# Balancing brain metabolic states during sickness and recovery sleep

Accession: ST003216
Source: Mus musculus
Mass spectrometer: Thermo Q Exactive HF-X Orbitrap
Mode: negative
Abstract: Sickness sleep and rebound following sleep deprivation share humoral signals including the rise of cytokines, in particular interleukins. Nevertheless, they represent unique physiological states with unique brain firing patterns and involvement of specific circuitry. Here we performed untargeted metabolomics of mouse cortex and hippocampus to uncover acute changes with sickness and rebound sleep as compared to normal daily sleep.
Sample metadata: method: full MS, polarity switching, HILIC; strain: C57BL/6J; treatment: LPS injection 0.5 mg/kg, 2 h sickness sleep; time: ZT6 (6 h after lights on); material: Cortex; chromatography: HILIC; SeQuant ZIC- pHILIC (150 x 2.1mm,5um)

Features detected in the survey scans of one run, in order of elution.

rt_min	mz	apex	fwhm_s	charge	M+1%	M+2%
7.02	108.9018	2.7e5	24	-	-	-
7.03	91.0220	4.4e6	7	-	-	-
7.03	73.0294	1.6e6	5	-	-	-
7.03	122.0854	1.1e6	3	-	-	-
7.03	178.0542	6.3e5	27	-	-	-
7.03	247.0604	4.6e5	26	-	-	-
7.03	228.0094	4.2e5	23	-	-	-
7.03	217.0297	4.2e5	23	-	-	-
7.03	139.0163	3.7e5	5	-	-	-
7.03	293.9970	3.2e5	30	-	-	-
7.05	210.9315	2.2e6	23	-	-	-
7.05	215.0327	1.3e6	19	-	-	-
7.05	130.9571	1.1e6	14	-	-	-
7.05	209.9341	5.9e5	19	-	-	-
7.05	96.9678	4.0e5	17	-	-	-
7.05	132.0301	3.7e5	9	-	-	-
7.05	158.0458	3.1e5	9	-	-	-
7.07	142.9985	1.5e6	11	1	6	-
7.07	87.0087	1.4e6	23	-	-	-
7.07	252.0659	1.3e6	9	1	8	-
7.07	70.9460	7.6e5	12	-	-	-
7.07	269.0545	7.6e5	8	-	-	-
7.07	132.9542	4.5e5	11	-	-	-
7.07	185.0221	3.6e5	9	-	-	-
7.09	143.1076	2.8e6	5	-	-	-
7.09	147.0298	2.4e6	6	-	-	-
7.09	226.0124	1.3e6	21	1	9	-
7.09	112.9855	8.0e5	152	-	-	-
7.09	117.0192	8.0e5	56	-	-	-
7.09	134.8946	6.9e5	26	-	-	-
7.09	132.8677	5.4e5	30	-	-	-
7.09	96.9622	4.9e5	12	-	-	-
7.09	96.9715	3.8e5	6	-	-	-
7.11	89.0244	1.5e6	12	1	4	-
7.11	145.0141	9.0e5	50	-	-	-
7.11	96.9771	7.5e5	10	-	-	-
7.11	76.9700	7.4e5	16	-	-	-
7.11	187.0377	6.0e5	8	-	-	-
7.11	192.0876	3.6e5	8	-	-	-
7.15	122.0854	4.4e6	10	-	-	-
7.17	151.0399	6.3e5	6	-	-	-
7.22	151.0611	1.7e6	10	1	6	-
7.22	89.0244	1.3e6	6	-	-	-
7.22	111.0199	7.9e5	5	-	-	-
7.22	333.0955	5.4e5	9	1	12	-
7.24	219.1753	3.4e6	129	-	-	-
7.24	143.1076	3.4e6	14	-	-	-
7.24	172.9578	1.4e6	29	-	-	-
7.24	85.0294	9.9e5	49	-	-	-
7.24	209.0302	9.2e5	30	-	-	-
7.24	123.9019	5.1e5	53	-	-	-
7.24	336.8983	4.4e5	71	1	26	-
7.24	377.1421	2.9e5	27	-	-	-
7.26	73.0294	2.0e6	27	-	-	-
7.26	287.0520	1.1e6	9	1	10	-
7.26	76.9700	9.1e5	6	-	-	-
7.26	114.0559	8.8e5	5	-	-	-
7.26	152.9957	7.4e5	7	-	-	-
7.30	139.9844	4.2e5	3	-	-	-
7.32	138.0195	3.7e6	27	-	-	-
7.32	114.0559	3.5e6	5	-	-	-
7.32	147.0298	2.8e6	14	-	-	-
7.32	120.0697	2.8e6	6	-	-	-
7.32	129.0920	2.4e6	20	-	-	-
7.32	84.0090	1.2e6	62	-	-	-
7.32	95.9801	1.0e6	26	-	-	-
7.32	165.0405	9.9e5	34	-	-	-
7.32	209.0302	9.5e5	6	-	-	-
7.32	115.0400	8.8e5	23	-	-	-
7.32	93.0013	8.0e5	33	-	-	-
7.32	168.0500	5.8e5	71	1	8	-
7.34	89.0244	1.3e6	9	-	-	-
7.34	185.0124	4.6e5	9	-	-	-
7.34	316.9807	2.8e5	9	-	-	-
7.36	156.9460	5.6e5	8	-	-	-
7.37	114.0559	3.5e6	6	1	5	-
7.37	143.1076	3.4e6	7	-	-	-
7.37	120.0697	3.1e6	6	-	-	-
7.37	129.0920	2.5e6	7	-	-	-
7.37	76.9700	9.1e5	24	-	-	-
7.39	138.0196	3.6e6	7	-	-	-
7.39	139.9844	1.5e6	9	1	3	8
7.39	123.0451	6.4e5	10	-	-	-
7.43	89.0244	1.2e6	15	-	-	-
7.45	101.0607	4.2e6	33	-	-	-
7.45	211.0013	3.4e6	9	1	4	1
7.45	165.0404	2.6e6	16	-	-	-
7.45	174.9566	2.2e6	32	-	-	-
7.45	168.0777	2.7e5	9	-	-	-
7.47	121.0294	4.2e6	29	-	-	-
7.47	165.0193	1.3e6	12	1	8	-
7.49	157.1233	4.3e6	9	-	-	-
7.49	138.0196	3.7e6	8	-	-	-
7.49	129.0920	2.5e6	9	-	-	-
7.51	78.9590	4.7e5	17	-	-	-
7.54	197.0220	9.7e5	9	1	5	-
7.54	116.9284	3.5e5	64	-	-	-
7.56	147.0298	3.8e6	15	-	-	-
7.56	167.0209	2.9e6	9	1	5	-
7.56	174.0407	7.1e5	9	-	-	-
7.56	156.9460	6.9e5	12	-	-	-
7.58	115.0399	8.4e5	8	-	-	-
7.60	282.0843	3.5e6	10	1	11	-
7.60	185.0124	1.5e6	9	-	-	-
7.60	93.0013	8.4e5	20	-	-	-
7.62	182.0731	9.2e5	3	-	-	-
7.62	361.0071	3.9e5	15	-	-	-
7.66	73.0294	1.9e6	11	-	-	-
7.66	209.0302	1.5e6	19	-	-	-
7.66	96.9773	6.2e5	9	-	-	-
7.66	78.9590	4.9e5	11	-	-	-
7.66	179.0560	4.4e5	26	-	-	-
7.68	121.0294	4.1e6	8	-	-	-
7.68	174.9566	2.4e6	6	-	-	-
7.69	222.0982	2.6e6	11	1	10	-
7.69	171.1390	1.6e6	45	-	-	-
7.69	101.0243	1.5e6	47	-	-	-
7.69	160.0978	4.0e5	9	-	-	-
7.71	101.0607	4.1e6	12	-	-	-
7.71	165.0404	1.3e6	7	-	-	-
7.71	89.0244	1.3e6	11	-	-	-
7.71	173.0090	1.1e6	25	-	-	-
7.71	95.9801	9.9e5	12	-	-	-
7.71	351.1989	8.0e5	8	-	-	-
7.71	343.1784	5.1e5	8	1	16	-
7.71	341.1717	4.3e5	8	-	-	-
7.71	437.0700	3.6e5	9	-	-	-
7.71	152.9957	2.8e5	9	-	-	-
7.73	138.0196	3.7e6	10	-	-	-
7.73	159.0774	1.9e6	9	1	6	-
7.73	393.1612	5.9e5	10	1	13	26
7.73	391.1545	4.4e5	11	-	-	-
7.75	93.0345	4.2e6	85	-	-	-
7.75	142.9985	1.2e6	25	1	5	-
7.75	189.0904	6.6e5	9	-	-	-
7.75	254.0153	5.0e5	40	1	8	-
7.75	212.0756	2.7e5	15	-	-	-
7.77	115.0763	4.5e6	7	-	-	-
7.77	129.0920	2.5e6	8	-	-	-
7.77	85.0295	1.1e6	51	-	-	-
7.77	401.1815	8.4e5	11	1	8	19
7.79	156.9460	8.5e5	11	-	-	-
7.79	174.0407	7.9e5	26	-	-	-
7.81	78.9590	5.1e5	19	-	-	-
7.83	111.0087	2.0e6	55	-	-	-
7.83	99.0087	6.9e5	44	-	-	-
7.86	138.0196	3.7e6	7	-	-	-
7.88	195.0509	2.3e6	12	1	7	-
7.88	129.0920	2.3e6	8	-	-	-
7.88	165.0404	1.4e6	10	-	-	-
7.88	130.0225	6.1e5	88	-	-	-
7.88	217.0035	3.2e5	16	-	-	-
7.88	390.9812	3.1e5	34	-	-	-
7.90	143.1076	3.2e6	7	-	-	-
7.90	89.0244	1.2e6	12	1	3	-
7.90	95.9801	9.1e5	7	-	-	-
7.92	157.0366	8.6e5	10	1	5	-
7.94	173.0091	1.1e6	32	-	-	-
7.94	252.9339	2.8e5	33	-	-	-
7.96	173.0930	9.7e5	5	1	10	-
7.98	115.0763	4.4e6	14	-	-	-
7.98	121.0294	4.2e6	26	-	-	-
7.98	101.0607	4.1e6	14	-	-	-
7.98	143.1077	3.2e6	6	-	-	-
7.98	156.9460	1.0e6	12	-	-	-
7.98	199.1703	1.0e6	59	-	-	-
7.98	145.0141	8.8e5	37	1	6	-
7.98	192.0230	7.4e5	126	-	-	-
7.98	96.9773	6.0e5	38	-	-	-
7.98	363.0228	3.8e5	9	-	-	-
7.98	381.0846	2.7e5	9	-	-	-
8.00	138.0196	3.7e6	8	-	-	-
8.00	174.9566	3.2e6	23	-	-	-
8.00	129.0920	2.4e6	5	-	-	-
8.00	175.0247	1.9e6	9	-	-	-
8.00	173.0931	1.2e6	7	1	8	-
8.00	95.9801	9.0e5	11	-	-	-
8.00	102.0560	6.2e5	45	-	-	-
8.00	376.1360	2.9e5	8	-	-	-
8.01	383.0467	1.3e6	37	-	-	-
8.01	115.0400	8.5e5	15	-	-	-
8.05	73.0295	2.0e6	17	-	-	-
8.05	96.9695	1.8e6	42	-	-	-
8.05	101.0243	9.9e5	6	-	-	-
8.05	253.0928	2.9e5	9	-	-	-
8.05	211.0012	2.8e5	10	-	-	-
8.05	348.0870	2.7e5	11	-	-	-
8.07	175.0247	3.9e6	5	-	-	-
8.07	143.1076	3.2e6	12	-	-	-
8.07	128.0352	3.0e6	88	-	-	-
8.07	105.9358	4.3e5	55	-	-	-
8.07	170.0458	3.3e5	11	-	-	-
8.09	500.1259	7.0e5	9	1	18	-
8.09	617.2051	4.5e5	7	1	29	-
8.09	519.1865	3.8e5	11	1	26	-
8.09	518.1363	3.1e5	10	1	19	-
8.11	115.0763	4.4e6	6	-	-	-
8.11	219.1753	3.4e6	26	-	-	-
8.11	111.0087	2.3e6	17	1	6	-
8.11	290.0881	1.0e6	9	1	12	-
8.11	401.0571	9.8e5	27	1	13	-
8.11	156.9459	8.9e5	6	-	-	-
8.11	112.9879	7.0e5	34	-	-	-
8.11	320.0920	3.7e5	11	-	-	-
8.13	138.0196	3.6e6	6	-	-	-
8.13	165.0404	3.5e6	16	1	5	1
8.13	156.9460	1.0e6	14	-	-	-
8.13	117.0192	6.4e5	56	-	-	-
8.13	135.0451	2.9e5	90	-	-	-
8.15	95.9801	8.9e5	69	-	-	-
8.15	333.0497	4.9e5	10	-	-	-
8.15	148.0331	4.5e5	50	-	-	-
8.15	83.0138	4.5e5	56	-	-	-
8.16	85.0294	1.1e6	6	1	6	-
8.18	171.1390	1.7e6	36	-	-	-
8.18	89.0244	1.2e6	12	-	-	-
8.18	99.0087	8.5e5	21	-	-	-
8.20	101.0607	4.2e6	10	-	-	-
8.20	87.0451	3.2e6	26	-	-	-
8.20	111.0087	2.5e6	7	-	-	-
8.20	76.9700	7.8e5	24	-	-	-
8.22	93.0345	4.3e6	24	-	-	-
8.22	129.0920	2.5e6	14	-	-	-
8.22	209.0302	2.3e6	44	-	-	-
8.22	166.9936	1.5e6	104	-	-	-
8.22	115.0035	1.3e6	6	-	-	-
8.22	112.9879	8.5e5	11	-	-	-
8.22	190.0357	8.1e5	49	-	-	-
8.22	234.9234	6.7e5	43	-	-	-
8.22	102.0196	3.7e5	32	-	-	-
8.24	356.9758	5.7e5	12	-	-	-
8.24	383.1143	3.0e5	9	-	-	-
8.26	71.0138	5.5e5	19	-	-	-
8.28	365.0359	7.1e5	15	-	-	-
8.30	121.0294	4.4e6	6	-	-	-
8.30	124.0072	1.2e6	3	-	-	-
8.30	118.0508	1.2e6	4	-	-	-
8.30	174.8989	6.3e5	17	-	-	-
8.30	386.1126	5.9e5	11	-	-	-
8.30	288.1200	2.8e5	9	-	-	-
8.31	373.0387	2.0e6	9	1	28	45
8.31	156.9460	1.4e6	12	-	-	-
8.31	175.0420	8.7e5	6	-	-	-
8.31	172.9009	6.6e5	15	-	-	-
8.31	372.0309	5.0e5	8	-	-	-
8.31	350.9886	4.1e5	10	-	-	-
8.31	362.1027	2.9e5	17	-	-	-
8.33	165.0404	1.9e6	6	-	-	-
8.33	253.0021	1.4e6	9	-	-	-
8.33	350.0490	1.4e6	10	-	-	-
8.33	348.9328	8.8e5	9	1	10	103
8.33	234.9914	4.5e5	10	-	-	-
8.33	423.0951	3.9e5	10	-	-	-
8.33	389.0127	3.7e5	7	-	-	-
8.33	217.0035	3.6e5	16	-	-	-
8.33	263.0705	3.1e5	9	-	-	-
8.35	385.0623	4.4e6	15	1	15	-
8.35	129.0920	2.4e6	12	-	-	-
8.35	89.0244	1.3e6	22	-	-	-
8.35	117.0192	8.3e5	17	-	-	-
8.35	437.0198	5.5e5	9	-	-	-
8.35	257.0067	5.4e5	10	-	-	-
8.35	278.9983	4.9e5	13	-	-	-
8.35	174.3524	4.1e5	6	-	-	-
8.35	175.7008	3.8e5	9	-	-	-
8.37	143.1076	3.4e6	10	-	-	-
8.37	358.0463	2.2e6	13	1	17	65
8.37	393.0482	7.9e5	10	1	18	-
8.37	322.0212	7.6e5	7	-	-	-
8.37	113.0243	4.4e5	18	-	-	-
8.37	321.0134	4.3e5	6	-	-	-
8.37	421.0795	3.3e5	10	-	-	-
8.37	304.9834	2.8e5	12	-	-	-
8.39	93.0345	4.1e6	11	-	-	-
8.39	175.0200	3.2e6	9	-	-	-
8.39	126.0030	2.5e6	3	1	10	-
8.39	271.0039	2.3e6	6	-	-	-
8.39	335.0951	1.7e6	7	1	13	9
8.39	123.0614	1.4e6	10	-	-	-
8.39	165.0404	1.4e6	30	-	-	-
8.39	79.9572	1.2e6	4	-	-	-
8.39	299.0536	6.5e5	10	-	-	-
8.39	175.0118	4.7e5	12	-	-	-
8.39	86.0009	2.8e5	9	-	-	-
8.41	175.0054	2.3e6	4	-	-	-
8.41	175.0305	1.2e6	10	-	-	-
8.41	151.0399	8.3e5	207	1	10	-
8.41	124.0164	5.4e5	18	-	-	-
8.41	201.0211	3.9e5	12	-	-	-
8.43	123.9957	1.3e6	4	-	-	-
8.45	87.0451	3.2e6	6	-	-	-
8.45	126.0113	2.0e6	4	-	-	-
8.45	81.9530	2.9e5	7	-	-	-
8.48	73.0294	2.1e6	35	-	-	-
8.48	749.0818	9.2e5	11	1	21	34
8.48	189.0880	2.9e5	7	-	-	-
8.50	197.0219	4.2e6	4	-	-	-
8.50	87.0451	3.2e6	9	-	-	-
8.50	76.9700	7.9e5	88	-	-	-
8.52	123.9991	1.2e6	8	-	-	-
8.52	874.0968	9.0e5	10	1	30	25
8.52	128.0072	2.7e5	12	-	-	-
8.54	499.0515	3.6e6	11	1	10	17
8.54	78.9590	1.9e6	7	1	9	25
8.54	93.0013	9.5e5	65	-	-	-
8.54	250.0214	6.0e5	11	-	-	-
8.54	96.9773	4.8e5	12	-	-	-
8.54	374.0364	3.7e5	7	-	-	-
8.54	133.0869	3.0e5	64	-	-	-
8.56	111.9471	2.3e6	11	-	-	-
8.56	624.0665	1.6e6	11	1	11	21
8.56	81.9531	8.1e5	10	-	-	-
8.56	124.4104	7.6e5	11	-	-	-
8.56	123.6061	7.3e5	10	-	-	-
8.56	220.1468	6.1e5	425	-	-	-
8.58	506.1247	1.2e6	8	-	-	-
8.58	631.1398	7.5e5	8	1	20	-
8.58	106.9807	6.3e5	12	-	-	-
8.58	756.1548	3.9e5	8	-	-	-
8.59	124.0110	3.3e6	7	-	-	-
8.59	88.0403	2.2e6	3	-	-	-
8.59	152.9957	1.2e6	9	-	-	-
8.59	124.0134	1.1e6	12	-	-	-
8.59	123.9825	9.4e5	11	-	-	-
8.59	230.0195	4.8e5	10	-	-	-
8.59	167.0114	4.4e5	7	-	-	-
8.61	123.9956	4.4e6	9	1	4	-
8.61	226.0485	3.4e6	9	1	7	-
8.61	125.0043	2.9e6	12	1	6	28
8.61	181.0271	1.1e6	9	-	-	-
8.61	254.0339	3.4e5	16	-	-	-
8.61	231.0985	2.9e5	8	-	-	-
8.63	143.1076	3.4e6	19	-	-	-
8.63	115.0399	9.8e5	139	-	-	-
8.63	242.0798	6.8e5	11	-	-	-
8.63	316.0342	4.2e5	13	-	-	-
8.63	94.0379	3.4e5	322	-	-	-
8.65	128.0352	3.1e6	27	-	-	-
8.65	126.0114	2.7e6	4	-	-	-
8.65	84.0090	1.5e6	66	-	-	-
8.65	220.1787	7.0e5	431	-	-	-
8.67	138.0195	3.7e6	10	-	-	-
8.67	87.0451	3.3e6	26	-	-	-
8.67	195.0509	1.8e6	10	1	5	-
8.67	511.1608	3.9e5	4	-	-	-
8.67	304.0707	2.7e5	10	-	-	-
8.69	93.0345	3.9e6	7	-	-	-
8.69	87.0087	3.6e6	10	-	-	-
8.69	387.1650	2.7e6	6	1	16	-
8.69	129.0920	2.5e6	15	-	-	-
8.69	112.0515	2.4e6	4	-	-	-
8.69	386.1461	4.0e5	6	-	-	-
8.69	255.0769	4.0e5	4	-	-	-
8.69	166.0509	3.8e5	65	-	-	-
8.69	239.1401	3.1e5	32	-	-	-
8.71	88.0412	2.3e6	6	-	-	-
8.71	166.9936	1.4e6	70	-	-	-
8.71	89.0243	1.2e6	11	-	-	-
8.71	202.0720	1.1e6	10	-	-	-
8.71	125.0177	8.7e5	9	-	-	-
8.71	88.0423	6.8e5	3	-	-	-
8.72	101.0607	3.8e6	6	-	-	-
8.72	346.0065	1.0e6	10	1	19	-
8.72	283.1135	5.0e5	11	-	-	-
8.74	130.0739	1.3e6	6	-	-	-
8.74	130.0649	1.2e6	8	1	9	55
8.74	92.0474	9.0e5	10	-	-	-
8.74	96.0202	8.1e5	9	-	-	-
8.74	341.1498	5.0e5	11	-	-	-
8.74	116.9284	3.2e5	32	-	-	-
8.74	523.2704	2.9e5	7	-	-	-
8.74	130.0532	2.9e5	7	-	-	-
8.76	110.9851	4.2e6	4	-	-	-
8.76	86.5157	2.2e6	10	-	-	-
8.76	131.0590	2.1e6	9	-	-	-
8.76	392.2010	1.9e6	7	1	10	-
8.76	477.1251	1.5e6	8	1	19	-
8.76	608.1951	1.3e6	8	1	24	-
8.76	654.3403	3.8e5	8	-	-	-
8.76	86.7657	3.3e5	9	-	-	-
8.76	97.0280	2.8e5	8	-	-	-
8.78	86.5149	2.7e6	10	-	-	-
8.78	249.0549	5.0e5	8	-	-	-
8.78	424.0331	4.1e5	12	-	-	-
8.80	693.1195	4.2e6	9	1	23	7
8.80	664.1183	1.6e6	9	1	29	-
8.80	331.5551	1.1e6	10	2	37	-
8.80	346.1049	7.5e5	12	-	-	-
8.80	346.0754	5.1e5	9	-	-	-
8.80	739.2651	4.0e5	9	-	-	-
8.80	347.9375	3.0e5	8	-	-	-
8.80	344.1886	2.8e5	9	-	-	-
8.82	128.0352	3.5e6	9	-	-	-
8.82	145.0616	8.0e5	3	-	-	-
8.82	88.0343	8.0e5	4	-	-	-
8.82	253.1305	5.9e5	7	-	-	-
8.82	458.0483	5.4e5	7	-	-	-
8.82	242.0547	4.1e5	8	-	-	-
8.84	272.0887	1.7e6	3	-	-	-
8.85	161.0454	1.7e6	4	-	-	-
